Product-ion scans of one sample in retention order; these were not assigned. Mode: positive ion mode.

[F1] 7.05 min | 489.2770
471.3371/38%  471.2875/34%  471.1684/22%  466.2354/25%  453.3234/100%  429.1111/25%  428.1393/25%  417.2799/37%  400.1374/22%  389.1830/34%  347.2354/26%  346.0768/32%  344.0024/33%  343.1854/21%  341.0799/25%  333.1712/35%  295.2012/22%  295.1798/26%  275.1611/25%  265.0782/25%  263.1750/22%  263.1507/35%  259.1917/25%  249.1395/35%  235.1817/21%  229.1179/45%  219.1438/24%  216.9810/25%  213.1712/25%  200.0417/23%  152.0507/24%  146.0263/31%  134.1014/36%  121.0928/34%  81.0723/35%

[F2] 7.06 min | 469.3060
452.3201/15%  451.3262/100%  451.2461/15%  442.3404/14%  441.3502/14%  439.3280/17%  434.3262/22%  409.3069/18%  393.2791/22%  349.9127/23%  295.1986/17%  290.1546/14%  263.1844/13%  245.1518/15%  239.1838/17%  237.1657/14%  231.1470/29%  231.1334/14%  227.1435/17%  223.1661/14%  213.1227/18%  205.1657/16%  205.1570/92%  204.1550/22%  203.1523/16%  201.1656/14%  194.0964/15%  187.1546/19%  187.1465/24%  177.1607/15%  175.1479/27%  159.1206/22%  147.1187/44%  135.1201/17%  93.0700/15%  91.0602/23%

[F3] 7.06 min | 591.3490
591.3442/15%  573.3673/10%  551.2141/5%  492.1627/5%  470.3508/8%  470.3337/19%  469.3331/100%  452.3513/13%  452.3230/8%  451.3200/26%  433.3201/7%  433.3064/9%  373.3020/6%  249.1949/14%  249.1828/16%  247.1849/6%  245.1568/5%  232.1443/9%  231.1794/6%  231.1384/8%  223.1786/6%  223.1707/17%  207.1923/13%  206.1610/6%  205.2059/6%  205.1693/13%  205.1566/16%  203.1456/14%  201.1364/5%  187.1504/9%  175.1430/7%  159.1192/6%  149.1305/5%  147.1157/10%  145.1040/11%  143.0872/8%

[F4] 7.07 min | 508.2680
491.2807/45%  490.2635/43%  480.7459/41%  480.2958/57%  473.0357/41%  469.2293/51%  468.2324/63%  468.0843/53%  467.2769/82%  467.0893/47%  463.2363/53%  462.1288/41%  427.1982/49%  426.9479/78%  424.2064/45%  403.0036/45%  385.1169/88%  352.1907/45%  331.9760/67%  318.1865/43%  317.1636/41%  302.1629/73%  299.0617/49%  298.1217/47%  293.1855/51%  283.1198/43%  279.1728/47%  278.1813/100%  264.1768/55%  255.2081/43%  247.1491/65%  221.1418/96%  191.9953/51%  191.1097/67%  135.1027/47%  121.1073/41%

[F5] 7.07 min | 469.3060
451.3230/54%  441.3401/15%  434.3209/18%  433.3142/21%  429.1925/49%  427.3471/21%  425.3192/15%  424.3458/15%  421.3187/20%  397.2256/38%  393.2773/19%  392.2607/20%  388.2072/17%  367.2892/19%  348.1710/24%  345.2460/23%  292.1596/17%  249.1263/23%  231.1422/40%  223.1735/32%  213.1293/40%  205.1642/100%  205.1531/26%  187.1599/21%  175.1478/24%  175.1069/17%  173.1299/27%  168.0681/15%  159.1207/18%  147.1287/17%  147.1171/53%  145.1030/17%  133.0961/20%  133.0716/18%  128.0615/15%  119.0887/28%

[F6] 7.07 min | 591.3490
591.3572/46%  573.3673/18%  527.7584/11%  470.3404/22%  469.3341/100%  464.2529/20%  452.3326/8%  451.3374/11%  451.3167/27%  441.3409/30%  433.3277/13%  433.3035/21%  423.3411/8%  411.2905/13%  410.2094/8%  407.3123/11%  369.1755/8%  303.2268/8%  253.2071/8%  249.1848/13%  249.1712/7%  247.1802/13%  231.1411/29%  223.1709/10%  223.1623/14%  219.1704/7%  206.1671/15%  205.1597/55%  203.1488/13%  200.1308/9%  187.1475/12%  177.1356/12%  175.1583/9%  173.1352/9%  147.1170/17%  145.0999/11%

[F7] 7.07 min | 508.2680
491.2899/52%  472.3089/27%  468.2035/46%  467.2957/46%  467.2762/72%  467.2536/51%  451.2520/90%  448.2678/27%  447.2968/30%  423.1808/30%  398.1413/69%  377.2645/31%  373.1815/27%  373.0891/28%  371.1747/35%  371.1218/100%  351.6713/71%  307.2061/37%  305.9189/30%  296.1731/28%  294.0868/35%  291.1561/47%  264.1826/28%  264.1603/29%  259.1598/54%  254.0665/39%  235.0608/57%  189.0590/37%  181.1660/30%  177.0670/27%  153.0927/27%  144.0791/40%  133.0811/27%  118.0580/43%  116.0605/31%  99.0499/65%

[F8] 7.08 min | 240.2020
227.0791/15%  225.1453/26%  213.0651/13%  211.1429/20%  211.1293/12%  210.1357/31%  210.1216/34%  208.1103/19%  198.1396/15%  196.1102/63%  195.1114/18%  190.8222/18%  184.1220/19%  183.1933/25%  183.1772/41%  170.1035/15%  169.0946/13%  159.0219/32%  155.8249/20%  154.0757/31%  153.0699/39%  129.0715/16%  123.1204/27%  122.0406/13%  121.1038/15%  109.1028/95%  106.0707/12%  97.1007/19%  95.0856/100%  95.0468/12%  91.0556/13%  85.1001/17%  81.0736/51%  79.0529/13%  69.0724/15%  68.0592/12%

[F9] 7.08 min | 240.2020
225.1619/12%  225.1529/20%  224.1381/26%  214.0607/9%  212.1367/12%  211.1268/12%  210.1229/36%  198.1270/14%  196.1195/13%  194.1003/17%  185.1167/9%  184.1160/15%  183.1671/18%  183.1198/7%  183.1095/7%  183.0381/10%  181.9137/14%  170.0981/8%  162.0096/11%  159.0251/24%  158.0973/15%  139.0538/8%  121.1069/11%  121.0476/10%  109.1041/44%  109.0986/25%  99.1202/8%  95.0873/100%  95.0783/22%  85.1020/21%  83.0864/25%  81.9564/8%  81.0685/18%  71.0895/20%  67.0555/28%  58.0756/24%

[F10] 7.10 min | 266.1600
251.1891/15%  251.1624/16%  249.1563/22%  247.1033/13%  237.1519/15%  234.0699/14%  233.1295/17%  225.0966/19%  223.1282/14%  221.0923/13%  219.0939/22%  209.1340/32%  209.0302/12%  208.1084/65%  207.0392/12%  196.1156/18%  194.1037/32%  194.0947/13%  189.1491/21%  189.1248/22%  188.0839/15%  183.0985/15%  181.0931/12%  161.0640/13%  149.1032/44%  148.0309/16%  135.1270/39%  129.0707/17%  125.0964/13%  123.0847/13%  118.0675/15%  109.0673/23%  99.0416/17%  97.1062/24%  92.0613/31%  91.0570/100%

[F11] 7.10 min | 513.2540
505.2759/46%  495.7646/56%  486.2232/41%  477.2669/63%  473.2224/48%  472.2265/44%  460.6814/96%  449.2384/41%  437.2075/50%  432.2010/43%  421.2439/70%  416.3317/41%  409.2390/48%  404.2517/78%  401.1842/61%  398.0977/63%  339.1331/56%  318.1474/52%  298.1501/52%  290.9718/100%  249.1645/65%  222.1035/46%  219.1365/43%  173.0920/54%  171.0739/63%  163.0442/41%  152.1070/43%  121.0737/52%  113.1003/50%  107.0807/39%  100.1173/85%  99.0424/48%  94.0218/46%

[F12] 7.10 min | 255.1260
238.1589/100%  225.1220/5%  223.1376/9%  222.1251/13%  212.1383/5%  207.1176/6%  199.1366/8%  184.1087/6%  170.0975/5%  169.1040/7%  168.0867/6%  157.0952/8%

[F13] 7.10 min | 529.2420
512.2700/77%  493.3167/47%  485.2829/33%  471.3404/33%  465.2039/33%  452.2202/100%  449.9041/47%  447.2523/33%  430.2718/39%  412.1938/39%  410.2787/33%  405.2179/42%  402.1603/56%  390.2314/33%  376.7170/39%  353.0658/34%  346.1250/67%  335.1907/34%  333.0998/33%  326.0993/33%  315.1874/34%  301.1409/33%  297.2327/33%  294.2522/73%  283.1671/52%  265.1412/33%  253.0993/59%  235.1351/44%  229.2070/53%  214.1451/42%  193.0504/33%  144.0748/33%  129.0696/33%

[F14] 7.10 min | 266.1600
251.1680/11%  250.1528/8%  237.1515/10%  223.1458/17%  223.0611/6%  222.1270/21%  221.1341/6%  215.0807/11%  210.1076/6%  209.1308/12%  208.1194/21%  208.0452/12%  207.0424/8%  207.0284/9%  198.9091/6%  196.1076/16%  194.0939/10%  182.0961/17%  174.0627/9%  172.1153/6%  171.1058/7%  169.1070/16%  159.0464/8%  157.1049/29%  137.0574/7%  121.0952/5%  120.0852/12%  105.0783/9%  105.0692/10%  101.9525/13%  97.0643/10%  91.0566/100%  91.0488/21%  81.0698/8%  77.0410/10%  65.0343/5%

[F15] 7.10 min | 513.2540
496.2586/43%  495.3180/35%  494.3284/31%  477.2398/23%  458.1584/24%  456.2191/23%  452.1624/22%  448.2509/30%  441.2167/34%  436.8009/23%  413.1626/24%  410.1984/39%  392.0869/41%  386.1483/27%  379.1957/26%  375.2043/29%  334.9667/31%  310.1110/34%  309.1625/25%  299.1763/31%  298.1395/27%  275.1639/100%  275.0781/32%  265.1384/35%  252.1850/24%  249.1643/27%  207.0669/22%  203.0058/25%  179.0772/43%  163.1170/24%  155.0333/25%  153.0881/66%  151.0792/24%  144.0977/30%  127.0755/25%  81.0705/23%

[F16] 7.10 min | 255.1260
239.1579/5%  238.1744/16%  238.1615/100%  238.1537/46%  236.1418/7%  227.1770/5%  225.1414/8%  223.1351/18%  222.1274/11%  208.1175/9%  199.1411/7%  196.1269/5%  185.1216/6%  171.1234/5%  158.0983/4%  149.0459/4%  143.0846/5%  95.0883/7%  57.0371/5%

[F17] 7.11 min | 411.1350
393.2701/8%  379.1281/11%  371.1877/100%  371.1709/22%  370.1807/17%  370.1647/10%  368.7295/6%  367.2209/10%  351.1418/79%  330.1358/9%  329.1390/5%  327.1884/5%  309.2263/8%  309.1491/12%  307.1453/13%  295.1262/6%  291.1205/5%  289.1228/6%  281.0495/4%  278.0945/8%  264.1511/6%  262.0734/7%  259.1639/5%  254.0323/5%  239.1303/5%  233.0792/5%  233.0680/8%  219.1133/12%  211.0701/6%  201.1256/5%  179.0746/4%  149.0169/6%  121.0638/5%  95.0546/6%  77.0415/8%  73.0347/6%

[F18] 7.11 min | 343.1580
326.2853/4%  314.2042/4%  303.2101/8%  300.2232/14%  299.2150/7%  299.2029/12%  261.1589/7%  257.1507/8%  256.2095/5%  249.0960/6%  243.1714/10%  240.2337/100%  233.1408/8%  223.1526/6%  205.0752/7%  199.1037/4%  195.1181/5%  119.0885/5%  91.0580/6%

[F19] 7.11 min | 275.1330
269.0591/7%  257.2785/9%  248.1217/7%  234.1074/7%  231.2074/6%  230.1273/7%  218.1942/8%  215.1825/6%  215.0807/8%  215.0361/8%  209.1400/7%  202.1237/6%  193.1783/10%  190.0649/6%  188.0894/6%  167.0791/11%  167.0661/7%  163.0770/9%  158.0715/7%  157.1070/7%  155.0936/10%  151.0409/100%  149.1016/5%  149.0653/6%  149.0555/12%  147.0836/9%  137.0601/9%  136.0693/5%  125.0564/11%  123.0794/8%  121.1068/11%  109.1106/16%  109.1016/87%  93.0748/5%  91.0553/13%  83.0909/10%

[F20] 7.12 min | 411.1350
379.1325/23%  376.2924/12%  375.3228/16%  374.2501/8%  371.1922/41%  371.1779/88%  370.1648/7%  359.1739/11%  352.1345/7%  351.1555/37%  351.1404/100%  351.1254/35%  343.1994/11%  323.1962/10%  323.1454/23%  309.1853/10%  309.1269/17%  307.1958/10%  307.1608/13%  307.1503/22%  285.1905/11%  253.1662/6%  253.0863/6%  247.1666/6%  229.0645/6%  228.1535/8%  189.1698/6%  171.0032/9%  165.0511/8%  152.0509/6%  149.0962/6%  145.1079/7%  128.9875/7%  110.0437/14%  107.0532/11%  99.0432/8%

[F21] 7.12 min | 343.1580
325.2211/16%  315.1945/11%  313.2265/17%  303.2199/17%  303.2047/15%  302.1725/18%  299.2190/21%  299.2032/23%  295.1403/10%  287.1670/11%  285.0611/10%  283.1776/18%  271.1020/18%  261.1415/17%  259.1316/10%  255.1554/14%  243.1350/33%  240.2393/80%  240.2286/100%  229.1291/14%  226.1736/19%  224.1542/26%  223.1251/14%  190.0867/16%  188.1579/15%  179.0036/15%  177.0773/14%  172.9776/14%  165.1288/12%  163.0768/10%  162.0073/18%  151.0149/12%  146.1042/14%  135.0782/10%  121.0720/11%  109.1027/14%

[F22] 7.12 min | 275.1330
257.2628/13%  257.1546/9%  234.1995/10%  218.1004/16%  217.0933/9%  216.0935/11%  214.1615/16%  207.1197/16%  191.0766/12%  179.0689/9%  175.9280/8%  175.1460/9%  174.1392/14%  173.1317/10%  171.1254/32%  167.0699/10%  167.0632/8%  163.1293/11%  157.1015/10%  151.0446/41%  151.0374/50%  151.0287/13%  149.0587/18%  145.0981/12%  144.0830/12%  144.0494/9%  125.0591/38%  110.1092/13%  109.1025/100%  109.0291/9%  105.0697/13%  95.0549/12%  93.0713/9%  91.0577/9%  84.9623/12%  79.0539/9%

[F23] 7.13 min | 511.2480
494.3001/7%  493.3080/11%  485.9420/7%  467.2841/16%  459.9758/7%  453.2583/14%  437.1255/7%  423.2864/12%  422.1730/16%  419.1890/14%  409.1859/14%  403.2293/15%  403.2013/50%  386.2723/7%  369.0923/12%  355.2165/12%  315.2129/8%  315.1472/12%  313.1415/14%  291.1555/11%  266.1131/22%  265.1094/100%  230.1067/8%  218.1804/8%  207.0659/35%  191.1505/11%  177.1105/9%  176.9850/10%  175.0333/9%  149.0293/11%  135.0841/9%  120.0499/7%  73.0673/7%

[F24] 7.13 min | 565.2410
560.5711/9%  555.7831/11%  548.2678/12%  528.2599/9%  525.3065/16%  525.2769/11%  525.2224/13%  514.1666/10%  505.2693/13%  503.1189/14%  481.2449/14%  481.2222/23%  462.1529/9%  451.2482/12%  442.8110/11%  442.4236/10%  437.3031/9%  434.2294/14%  421.0750/9%  408.1930/10%  392.1920/10%  385.2631/13%  364.1878/10%  350.1883/9%  313.1600/18%  258.1609/11%  256.0667/9%  223.1115/12%  202.1962/11%  199.0848/30%  152.0691/27%  134.0608/100%  123.1126/9%  114.0907/9%

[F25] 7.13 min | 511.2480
493.2807/14%  493.2526/17%  481.7611/8%  481.2402/8%  472.2611/12%  471.2975/10%  467.2789/33%  458.2464/8%  439.2191/8%  429.2773/10%  414.4451/9%  407.2411/10%  404.2127/10%  404.1997/8%  403.2176/89%  367.0905/9%  355.2373/11%  340.2335/8%  325.1399/9%  305.1441/9%  267.0962/14%  265.1219/15%  265.1053/100%  251.1309/8%  245.1096/11%  231.0776/8%  214.0530/11%  211.1665/14%  207.0710/24%  203.0941/12%  184.1830/18%  170.9996/8%  149.1024/8%  131.0448/8%  110.0342/12%  99.0446/8%

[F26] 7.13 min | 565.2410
547.3022/5%  543.2857/7%  534.7633/7%  532.3011/6%  528.8210/8%  525.3189/11%  525.2667/9%  524.2121/5%  507.7704/8%  502.3515/12%  493.2657/9%  491.2780/5%  483.4935/5%  481.2129/5%  474.3415/7%  474.2505/5%  468.7128/5%  467.2437/10%  459.2586/5%  443.2065/7%  442.8017/12%  421.1740/5%  419.9745/5%  393.1940/7%  373.2058/6%  356.2186/7%  324.1987/5%  299.0817/6%  245.0527/5%  241.2186/5%  199.0656/8%  197.1375/5%  152.0745/17%  140.0671/8%  134.0596/100%  108.0910/8%

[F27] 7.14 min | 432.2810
322.2140/4%  321.2172/10%  180.1084/5%  113.1166/7%  112.1131/100%

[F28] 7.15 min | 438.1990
421.2660/9%  403.2349/11%  398.2171/8%  398.1165/9%  397.1698/22%  397.1331/19%  395.2104/14%  394.2212/28%  394.2028/100%  380.2021/8%  375.1809/13%  361.1797/11%  350.1937/27%  347.2164/9%  338.2252/10%  326.2799/12%  321.2674/10%  314.1656/10%  293.1234/9%  285.1138/9%  277.0222/11%  275.0058/9%  269.1921/25%  268.2117/10%  239.0873/8%  239.0443/13%  210.9868/9%  199.1096/8%  192.0278/9%  191.1099/10%  189.1507/20%  175.0679/8%  173.1336/16%  171.1200/8%  109.1056/22%  93.0644/9%

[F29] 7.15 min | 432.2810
414.3108/4%  321.2051/22%  112.1137/100%

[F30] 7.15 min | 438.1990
420.2879/18%  420.2442/26%  407.1086/21%  402.2844/33%  398.2314/18%  396.1387/19%  395.2072/33%  394.2025/100%  393.1766/18%  391.2607/27%  379.2621/18%  363.2052/21%  356.1418/25%  353.1231/18%  320.2653/24%  316.9411/63%  311.1927/25%  301.1795/19%  296.2112/25%  274.1160/20%  271.0645/25%  265.1135/19%  249.1506/33%  247.1505/23%  239.1528/48%  223.1528/31%  217.0194/18%  193.1168/20%  192.0348/19%  191.1765/24%  171.1165/19%  163.1497/27%  139.0719/25%  125.0979/18%  121.0968/19%  105.0687/24%

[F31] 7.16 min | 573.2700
555.3780/24%  531.4038/41%  515.7647/25%  508.9979/32%  501.2675/34%  484.9023/38%  476.2227/45%  475.3685/41%  452.6925/24%  441.2185/41%  438.6638/24%  424.3424/28%  423.3379/31%  398.9684/24%  391.0456/25%  383.2094/42%  349.2761/24%  275.0450/27%  274.1349/42%  266.0700/32%  251.0228/24%  176.0401/35%  134.0638/100%  133.0832/44%

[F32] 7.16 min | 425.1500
408.1927/24%  407.2108/36%  405.2249/26%  387.1878/55%  385.1619/60%  385.1397/80%  378.0977/32%  367.2323/41%  367.1838/27%  366.1274/33%  339.0795/27%  337.2312/61%  334.1065/32%  328.2767/68%  318.7749/29%  293.1075/37%  290.1443/32%  281.1504/27%  269.1465/35%  233.1370/31%  227.1573/35%  223.1485/29%  219.1703/23%  215.1475/46%  215.1105/38%  208.0993/27%  190.1687/26%  183.0041/49%  159.0832/35%  155.0286/41%  147.1170/100%  141.0909/23%  139.1099/23%  135.0485/47%  85.0699/56%  81.0779/27%

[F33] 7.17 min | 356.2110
356.2108/61%  339.1952/44%  338.1197/23%  316.1519/31%  311.1592/27%  298.2234/24%  284.0706/24%  279.1257/26%  279.0886/24%  275.0763/68%  273.1819/26%  269.1927/26%  269.1461/23%  265.1011/28%  244.0872/23%  243.1337/100%  238.7919/30%  233.1732/33%  225.1270/33%  215.0224/51%  213.1704/24%  208.1191/24%  205.0926/25%  197.1125/26%  197.1049/33%  195.1022/33%  195.0616/23%  188.1092/24%  187.0865/37%  173.0955/27%  171.0852/33%  169.9497/23%  157.0998/23%  151.1044/26%  151.0280/28%  145.0982/23%

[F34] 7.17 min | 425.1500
425.1526/38%  408.1553/28%  397.1419/44%  385.1514/100%  385.0960/20%  384.2166/43%  381.1821/20%  374.2279/22%  349.2059/31%  283.1725/28%  283.1622/36%  269.1548/20%  253.1645/23%  251.1021/22%  249.2085/23%  246.0276/23%  237.1704/42%  225.1337/21%  201.1392/22%  199.1179/23%  195.1226/19%  192.1371/31%  191.1842/39%  173.0887/32%  165.0535/32%  159.0867/41%  157.0062/25%  149.1379/24%  149.0276/21%  146.0989/29%  125.0244/20%  95.0879/19%  93.0767/30%  93.0710/20%  85.0665/20%  83.0866/23%

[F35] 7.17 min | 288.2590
288.2590/13%  201.0315/4%  175.1107/4%  169.1012/10%  150.0812/4%  131.0820/5%  121.0687/7%  120.0902/5%  107.0906/4%  107.0845/7%  106.0872/100%  105.0752/9%  88.0767/34%  70.0675/6%

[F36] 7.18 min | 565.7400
152.0701/18%  134.0608/100%

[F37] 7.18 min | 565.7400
360.1597/4%  213.1219/4%  152.0820/4%  152.0696/18%  134.0603/100%

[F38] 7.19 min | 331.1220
303.1716/56%  300.1855/96%  278.2830/47%  249.1727/73%  245.1616/49%  243.1440/60%  241.1265/56%  240.1023/76%  239.1310/62%  232.0049/71%  231.1404/56%  230.0669/60%  228.0328/53%  209.1017/47%  208.1234/76%  203.1116/62%  177.1524/100%  174.0514/58%  172.0835/53%  171.0798/51%  167.0900/49%  164.0829/73%  164.0018/49%  158.1040/69%  157.0997/56%  152.0490/56%  149.9906/60%  139.0698/47%  131.0828/84%  129.0239/47%  128.0642/49%  123.1189/56%  123.1077/62%  119.0824/49%  97.0569/64%  93.0716/84%

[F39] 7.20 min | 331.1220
317.2001/28%  315.1823/58%  314.2810/29%  303.0841/69%  296.2158/29%  294.3117/27%  291.1559/35%  286.1573/27%  285.1467/44%  281.1029/51%  270.1873/39%  253.1602/33%  249.1285/35%  248.1250/28%  247.1143/56%  243.2142/35%  236.1171/27%  223.1017/28%  222.0693/27%  218.1366/83%  212.0971/67%  211.0962/32%  206.0662/51%  186.8669/65%  183.0835/100%  179.0828/36%  171.0681/35%  169.1017/67%  161.1365/95%  159.1240/60%  152.1487/27%  149.1364/40%  133.0986/31%  123.1130/27%  81.0690/25%  80.9510/44%

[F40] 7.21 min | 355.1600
338.2406/27%  337.1690/26%  328.2163/25%  324.1723/62%  323.2178/23%  316.0994/29%  300.1676/22%  299.2072/25%  297.0354/24%  282.0874/29%  281.1591/25%  280.1613/100%  267.1691/45%  257.1164/27%  255.8959/38%  255.8687/45%  254.8743/32%  251.1668/39%  239.2023/24%  224.0929/22%  201.1346/36%  193.1374/58%  191.0425/41%  183.0494/23%  180.1019/24%  167.1482/52%  164.8796/55%  163.1515/25%  146.0228/25%  143.9880/22%  134.1080/34%  121.1058/28%  121.0306/37%  111.0768/21%  108.0255/21%  97.0291/35%

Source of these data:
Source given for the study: cover crops
Preparation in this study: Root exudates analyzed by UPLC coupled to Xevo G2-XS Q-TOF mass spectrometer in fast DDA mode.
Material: root exudate
Dataset: CoverCrop RootExudates LCMS/MS DDA
Accession: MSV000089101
